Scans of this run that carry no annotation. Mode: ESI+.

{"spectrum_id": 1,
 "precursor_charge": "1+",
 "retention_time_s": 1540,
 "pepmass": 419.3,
 "mz_values": [137.9,155.1,157.2,170.9,193.1,196.7,241.1,252.5,276.7,292.1,293.2,294.2,305.5,331.2,333.3,337.4,338.3,353.4,361.3,376.5,377.6,381.4,382.1,383.0,401.2,402.2,405.8,419.3],
 "intensity_values": [2.8,4.2,5.1,3.9,2.8,3.0,3.0,4.2,10.2,4.4,100.0,16.0,4.1,3.7,4.5,6.7,4.5,3.4,3.2,2.8,4.5,11.1,13.9,3.4,12.5,4.6,8.2,40.2]}

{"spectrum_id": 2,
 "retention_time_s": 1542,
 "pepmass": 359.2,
 "mz_values": [148.8,157.2,165.2,171.0,183.3,200.1,229.3,261.1,264.9,266.4,273.1,276.4,277.2,278.2,288.2,301.0,309.0,315.1,316.8,317.9,319.1,325.2,327.0,328.3,340.2,341.2,344.4,359.2],
 "intensity_values": [4.2,3.6,9.0,5.8,3.4,4.7,3.1,3.4,7.3,4.7,4.7,6.6,3.1,19.9,9.0,4.6,5.4,6.4,10.1,55.1,4.7,3.8,3.1,4.1,4.7,13.5,17.2,100.0]}

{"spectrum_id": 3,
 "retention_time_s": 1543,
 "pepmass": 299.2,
 "mz_values": [101.0,105.0,111.3,133.0,137.0,151.0,160.7,168.9,171.1,174.9,175.4,185.1,203.3,217.1,229.1,235.5,243.1,249.4,253.2,257.2,258.1,263.1,267.1,271.2,278.4,281.1,282.1,299.3],
 "intensity_values": [11.2,15.1,17.5,14.1,23.1,16.6,12.2,13.0,13.4,11.4,19.5,13.5,14.8,40.5,15.8,25.8,12.5,28.7,48.0,10.7,19.8,49.6,18.2,16.5,18.5,100.0,29.1,72.7]}

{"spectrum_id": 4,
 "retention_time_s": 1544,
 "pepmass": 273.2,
 "mz_values": [78.8,85.1,101.1,114.9,121.1,143.1,146.9,160.9,162.9,171.1,175.0,189.4,190.9,199.1,213.2,217.1,227.1,227.9,231.0,232.0,239.8,241.0,243.2,245.0,249.6,255.2,259.1,273.2],
 "intensity_values": [7.1,2.9,2.8,4.2,2.9,15.2,4.7,40.4,5.2,2.6,4.8,5.4,2.2,36.8,4.5,10.5,7.3,45.2,16.9,9.2,2.8,100.0,4.2,9.4,6.7,43.8,9.4,28.4]}

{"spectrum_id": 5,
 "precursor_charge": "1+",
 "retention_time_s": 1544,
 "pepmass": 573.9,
 "mz_values": [221.1,232.4,239.2,290.2,309.1,312.0,316.9,318.1,318.9,320.0,331.2,351.3,358.8,396.1,405.7,412.2,413.2,414.5,454.2,483.9,513.2,515.4,527.4,528.2,538.7,542.8,555.2,574.3],
 "intensity_values": [5.7,2.3,3.8,5.4,5.0,3.8,9.7,4.1,100.0,23.7,4.2,3.5,4.0,2.4,4.3,2.7,3.4,4.7,4.0,2.5,3.3,8.1,5.4,6.9,7.1,3.1,4.4,12.5]}

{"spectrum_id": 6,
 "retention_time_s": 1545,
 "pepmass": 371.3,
 "mz_values": [111.0,128.9,146.8,219.9,221.4,228.2,235.3,239.3,240.8,251.0,253.2,255.3,257.0,259.0,284.8,287.2,309.1,310.0,312.1,313.1,327.9,329.0,329.9,342.2,353.1,354.1,355.1,371.1],
 "intensity_values": [17.0,77.6,69.5,3.8,3.6,14.5,9.5,9.3,38.0,3.7,8.7,5.5,7.0,100.0,5.7,5.6,3.8,3.9,7.2,5.0,15.3,74.8,5.8,9.7,33.4,16.1,5.7,10.0]}

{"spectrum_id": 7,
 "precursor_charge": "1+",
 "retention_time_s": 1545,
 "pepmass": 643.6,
 "mz_values": [307.9,334.6,353.1,413.3,439.6,460.4,468.1,473.6,474.8,527.0,544.1,562.9,565.2,576.1,580.2,583.4,589.8,599.2,625.6,626.4],
 "intensity_values": [66.9,50.5,57.9,74.3,20.6,14.3,17.6,42.9,6.0,78.4,23.9,33.2,30.9,38.7,17.7,21.3,29.6,100.0,21.5,93.7]}

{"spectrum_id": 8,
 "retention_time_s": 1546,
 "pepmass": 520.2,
 "mz_values": [236.9,308.8,317.1,319.2,320.2,337.1,341.3,348.1,356.0,383.4,403.5,404.8,438.5,442.3,446.9,452.3,462.0,463.3,474.2,474.7,479.4,483.7,487.9,501.2,502.1,503.2,511.2,520.3],
 "intensity_values": [10.2,32.7,25.4,44.7,14.5,22.9,23.1,47.7,16.6,9.1,12.1,14.1,13.6,18.2,12.3,8.2,59.9,9.0,9.1,100.0,20.0,13.9,17.0,18.6,18.9,26.5,13.7,66.8]}

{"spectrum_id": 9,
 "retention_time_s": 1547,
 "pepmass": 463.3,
 "mz_values": [199.1,200.1,230.3,236.5,241.2,286.1,288.1,295.3,296.1,301.1,312.3,335.3,337.3,347.2,351.4,376.9,377.4,380.4,382.4,392.5,400.3,404.3,417.5,444.2,445.2,445.7,463.1,463.7],
 "intensity_values": [12.8,4.3,9.6,8.4,4.2,6.0,4.2,69.9,100.0,7.6,7.5,8.3,73.3,5.0,18.0,5.2,20.8,16.7,5.0,6.4,4.6,4.8,4.9,19.1,15.1,10.8,63.1,6.5]}

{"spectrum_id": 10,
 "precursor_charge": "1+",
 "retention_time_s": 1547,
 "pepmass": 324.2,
 "mz_values": [156.9,186.9,201.3,211.9,212.4,240.3,243.3,253.2,268.1,269.1,289.2,293.4,294.1,307.2,308.3,309.1,324.2],
 "intensity_values": [1.1,1.7,2.3,1.7,2.3,1.6,1.8,1.3,23.6,100.0,1.8,1.5,1.0,8.3,1.3,1.8,1.1]}

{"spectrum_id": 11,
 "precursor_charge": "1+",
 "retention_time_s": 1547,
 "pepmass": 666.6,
 "mz_values": [299.1,311.9,322.0,333.2,358.1,389.6,393.5,396.6,424.1,507.0,511.0,526.7,547.5,548.2,555.1,600.9,605.0,608.3,609.5,619.9,627.4,630.7,632.2,649.9,651.1],
 "intensity_values": [6.6,3.5,8.6,9.9,6.3,12.8,12.2,20.8,47.7,13.8,8.6,18.5,14.8,13.3,6.8,34.8,7.0,100.0,71.2,9.5,15.1,31.7,21.3,31.3,36.2]}

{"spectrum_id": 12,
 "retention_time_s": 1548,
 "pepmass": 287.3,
 "mz_values": [98.7,110.8,133.1,135.0,138.9,146.8,160.7,161.3,171.1,185.1,189.3,213.2,215.2,219.0,230.2,231.0,240.9,242.3,245.0,245.9,251.1,255.3,269.3,270.0,271.3,272.3,273.2,287.3],
 "intensity_values": [8.9,10.9,10.9,12.5,12.2,13.2,34.6,7.6,7.5,14.1,17.7,51.5,16.2,8.9,14.0,45.2,21.0,26.5,36.3,21.4,9.5,18.9,83.1,8.5,9.1,36.9,36.0,100.0]}

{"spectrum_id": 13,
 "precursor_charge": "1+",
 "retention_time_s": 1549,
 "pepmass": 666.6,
 "mz_values": [341.2,394.5,475.4,486.3,499.3,503.9,529.3,540.3,544.2,546.4,547.5,554.2,566.1,567.4,568.0,571.1,605.0,606.5,607.4,610.6,642.7,648.3,649.5],
 "intensity_values": [3.2,2.2,2.3,1.8,9.4,6.1,2.8,5.2,1.6,8.8,6.1,5.2,6.7,6.0,1.8,4.8,2.2,10.9,100.0,2.8,3.7,28.4,6.5]}

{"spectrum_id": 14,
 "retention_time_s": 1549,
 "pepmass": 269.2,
 "mz_values": [98.9,107.1,108.9,111.1,123.0,125.1,129.2,135.2,137.3,155.1,157.0,163.1,167.0,171.1,177.1,181.2,185.0,194.9,199.2,213.0,219.2,227.3,228.1,237.1,241.3,251.1,255.3,269.2],
 "intensity_values": [1.6,12.5,1.8,1.6,2.0,1.7,1.7,2.9,2.3,5.1,1.8,3.9,1.5,2.8,1.3,1.3,3.5,4.0,4.7,5.0,38.5,2.5,4.4,100.0,1.8,11.2,1.8,2.6]}

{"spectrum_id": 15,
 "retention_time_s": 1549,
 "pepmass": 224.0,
 "mz_values": [91.2,92.9,110.0,119.0,121.0,150.0,151.2,165.0,177.1,178.0,180.0,181.2,182.0,182.9,191.3,194.2,195.3,196.1,200.9,203.6,205.2,206.2,206.9,208.1,209.1,224.1],
 "intensity_values": [1.1,2.3,1.3,2.7,3.0,1.0,1.4,11.0,2.5,6.1,1.9,3.2,6.3,100.0,1.7,3.0,3.1,4.5,4.3,2.2,3.1,9.2,1.8,9.4,15.8,23.8]}

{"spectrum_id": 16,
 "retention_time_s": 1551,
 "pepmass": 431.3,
 "mz_values": [226.8,254.3,265.3,272.3,281.3,290.5,291.5,294.9,303.2,307.4,315.1,329.2,343.1,359.2,362.5,367.4,371.1,375.3,384.5,386.2,386.9,392.9,403.0,404.4,410.3,413.2,414.1,431.3],
 "intensity_values": [5.6,1.8,2.7,1.8,5.9,2.6,2.9,2.8,2.2,4.6,1.9,3.4,2.6,2.9,11.7,3.0,10.1,2.1,3.4,2.5,6.7,2.4,2.8,1.9,3.9,100.0,4.1,22.4]}

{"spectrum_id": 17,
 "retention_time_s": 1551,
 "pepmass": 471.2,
 "mz_values": [176.9,195.0,218.0,235.0,250.3,259.2,303.3,308.3,314.0,319.3,355.3,384.0,407.1,408.2,411.1,414.1,415.1,419.4,425.2,426.2,430.0,443.3,447.2,448.0,452.4,453.5,454.0,471.1],
 "intensity_values": [9.7,6.7,62.2,3.4,5.7,3.6,5.9,9.9,3.8,4.4,14.5,12.6,5.4,4.2,8.3,14.9,8.2,3.3,3.4,4.6,100.0,4.4,15.6,3.1,4.7,20.1,5.8,18.2]}

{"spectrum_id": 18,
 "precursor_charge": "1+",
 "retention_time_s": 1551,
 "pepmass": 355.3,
 "mz_values": [103.9,111.0,143.2,176.2,179.2,201.2,203.0,227.0,229.2,255.1,256.0,262.0,271.4,296.3,299.0,300.3,312.3,313.2,314.1,320.2,322.2,326.2,331.2,332.0,334.1,337.3,338.1,355.3],
 "intensity_values": [8.1,3.8,3.5,6.5,5.7,4.9,5.6,4.8,5.9,4.6,4.7,3.1,7.7,5.0,4.1,4.7,6.2,91.3,100.0,10.9,3.1,4.7,13.5,44.6,7.0,13.3,19.1,17.3]}

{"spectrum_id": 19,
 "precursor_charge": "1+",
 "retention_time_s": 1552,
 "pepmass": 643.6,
 "mz_values": [312.2,389.1,403.3,416.1,427.4,473.2,506.8,531.3,538.9,545.3,561.4,575.1,580.0,585.6,596.1,596.9,599.1,602.8,607.3,616.0,625.2,633.7,643.6],
 "intensity_values": [10.1,15.8,7.0,9.6,57.3,31.3,31.2,60.0,27.0,13.8,16.4,56.8,20.5,25.4,5.0,24.1,41.6,10.3,21.0,15.2,97.6,100.0,22.8]}

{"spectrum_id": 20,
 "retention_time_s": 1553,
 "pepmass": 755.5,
 "mz_values": [283.1,402.2,424.2,481.1,483.9,494.6,585.2,619.0,633.3,677.0,695.4,696.0,701.6,719.2,737.2,739.9],
 "intensity_values": [4.2,8.9,6.0,7.0,9.0,9.8,49.7,7.0,6.4,12.4,100.0,25.4,5.8,8.6,28.1,5.3]}

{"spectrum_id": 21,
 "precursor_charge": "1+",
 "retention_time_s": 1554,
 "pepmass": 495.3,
 "mz_values": [157.1,201.0,205.0,275.3,317.1,327.2,333.2,334.0,334.5,335.2,338.2,341.4,375.8,382.3,383.1,384.4,400.2,411.2,414.1,421.5,435.1,437.5,450.0,453.4,477.0,478.5,495.0,495.6],
 "intensity_values": [3.3,3.7,5.4,4.0,9.4,3.8,16.4,18.8,5.0,13.9,1.9,2.0,1.5,4.6,100.0,3.3,2.0,3.4,3.7,1.4,8.6,1.4,3.9,10.4,3.4,4.1,9.5,5.8]}

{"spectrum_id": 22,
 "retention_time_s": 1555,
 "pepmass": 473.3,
 "mz_values": [135.0,277.1,295.1,413.2,429.8,431.2,432.1,453.9,455.4,473.4],
 "intensity_values": [16.5,8.4,100.0,28.0,1.6,31.0,1.5,1.8,5.1,3.7]}

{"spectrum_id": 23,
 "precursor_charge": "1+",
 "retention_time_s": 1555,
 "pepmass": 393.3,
 "mz_values": [142.4,148.9,167.1,169.1,175.1,191.1,230.3,234.0,237.9,261.2,265.2,271.2,280.3,281.0,289.2,304.1,334.1,336.1,349.4,350.2,352.2,361.1,364.1,367.3,374.7,375.3,376.3,393.3],
 "intensity_values": [2.7,20.0,4.9,3.1,7.5,5.5,9.0,4.0,7.7,9.8,4.0,3.9,2.8,31.9,7.6,4.5,3.0,5.6,6.1,5.2,3.9,2.4,6.5,12.1,6.7,70.4,16.0,100.0]}

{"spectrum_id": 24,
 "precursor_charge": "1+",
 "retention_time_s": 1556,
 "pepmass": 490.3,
 "mz_values": [194.7,195.2,209.0,212.1,226.3,264.2,279.1,290.4,296.1,317.0,349.0,362.7,392.5,407.5,408.3,422.9,427.5,431.5,432.5,446.2,454.3,458.0,462.4,471.3,471.9,472.5,473.1,490.5],
 "intensity_values": [9.3,2.9,3.5,100.0,4.2,3.8,3.5,4.9,4.7,2.7,3.3,3.2,4.3,2.9,3.4,5.4,4.6,14.5,3.1,3.1,6.1,4.3,4.1,7.3,7.4,28.2,47.3,26.3]}

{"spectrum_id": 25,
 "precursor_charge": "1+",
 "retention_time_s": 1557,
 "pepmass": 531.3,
 "mz_values": [223.0,247.2,248.1,254.2,265.2,286.5,297.7,330.9,339.5,342.1,352.3,360.3,365.3,369.3,381.2,406.4,450.3,463.0,468.6,473.1,485.1,486.0,495.4,499.2,503.1,513.4,517.1,531.3],
 "intensity_values": [34.4,8.4,18.8,3.1,6.6,12.7,9.6,7.4,8.5,9.4,36.6,10.3,16.3,7.1,14.5,14.3,15.3,21.1,10.9,28.8,12.8,24.7,14.0,30.6,24.2,100.0,34.2,33.1]}

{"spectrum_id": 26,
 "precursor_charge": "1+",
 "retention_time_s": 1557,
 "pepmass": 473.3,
 "mz_values": [135.0,136.0,277.1,278.3,295.1,296.1,413.3,414.3,431.2,432.3,457.3,473.3],
 "intensity_values": [18.8,1.6,4.8,1.8,100.0,20.6,12.5,3.6,8.2,2.7,1.8,2.1]}

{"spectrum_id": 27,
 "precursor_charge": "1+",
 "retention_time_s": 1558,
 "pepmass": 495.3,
 "mz_values": [157.1,205.1,206.1,209.4,270.2,299.5,300.2,317.2,318.1,329.3,333.2,334.2,335.3,336.3,341.4,382.2,383.1,384.2,385.4,389.5,436.3,468.4,470.1,477.2,478.2,479.2,481.3,495.6],
 "intensity_values": [3.9,6.6,3.7,1.5,1.9,2.4,1.7,5.1,8.0,4.1,4.1,24.2,15.5,4.8,1.4,4.5,54.9,100.0,2.6,3.7,4.6,2.8,2.0,1.7,7.0,1.6,1.7,1.7]}

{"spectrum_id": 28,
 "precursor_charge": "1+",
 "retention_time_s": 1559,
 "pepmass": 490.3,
 "mz_values": [194.9,212.3,213.1,266.8,319.2,332.9,338.4,344.3,351.2,353.5,355.0,360.2,367.0,388.3,409.5,422.8,433.5,439.1,445.3,446.1,453.4,460.1,462.4,470.7,473.1,474.2,483.0,490.4],
 "intensity_values": [8.0,33.5,48.1,7.3,10.5,11.1,20.8,14.1,6.8,20.2,8.8,15.6,8.5,7.2,15.2,25.3,11.7,17.5,18.5,16.9,6.8,33.2,28.4,16.1,100.0,24.5,24.1,40.4]}

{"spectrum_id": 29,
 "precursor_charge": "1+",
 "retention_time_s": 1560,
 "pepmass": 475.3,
 "mz_values": [135.0,136.0,147.1,206.8,277.1,279.2,295.2,296.1,297.1,374.4,376.4,392.2,394.1,407.2,412.2,414.2,414.7,415.3,429.1,431.6,432.3,433.1,439.1,455.7,456.6,457.5,458.7,475.3],
 "intensity_values": [11.4,1.7,1.5,1.4,2.5,1.4,17.6,24.1,17.9,1.3,1.8,1.4,3.6,1.4,1.7,9.8,3.5,4.8,1.4,2.3,2.7,5.4,1.1,1.7,3.3,7.4,2.0,100.0]}

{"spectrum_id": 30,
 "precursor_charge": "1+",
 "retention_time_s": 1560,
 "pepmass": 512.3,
 "mz_values": [209.4,211.0,229.5,231.2,256.5,296.5,317.1,319.1,327.4,333.1,348.3,354.2,361.1,364.2,376.3,382.2,384.6,394.1,396.8,403.1,430.2,440.4,452.1,468.4,475.9,494.3,495.2,512.4],
 "intensity_values": [10.9,6.0,5.4,14.8,7.4,5.9,7.3,7.4,12.8,27.3,10.4,18.4,7.8,7.2,17.7,7.0,6.2,6.8,7.6,12.5,28.5,11.2,12.2,18.1,6.3,19.5,39.2,100.0]}

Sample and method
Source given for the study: sea water
Instrument: TSQ Vantage (Thermo Scientific)
Method: reverse phase LC, TSQ Vantage SRM, ESI
Material: surface seawater
Setting: coastal bay, surface water
Study: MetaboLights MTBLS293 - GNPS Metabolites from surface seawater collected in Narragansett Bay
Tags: sea water
Accession: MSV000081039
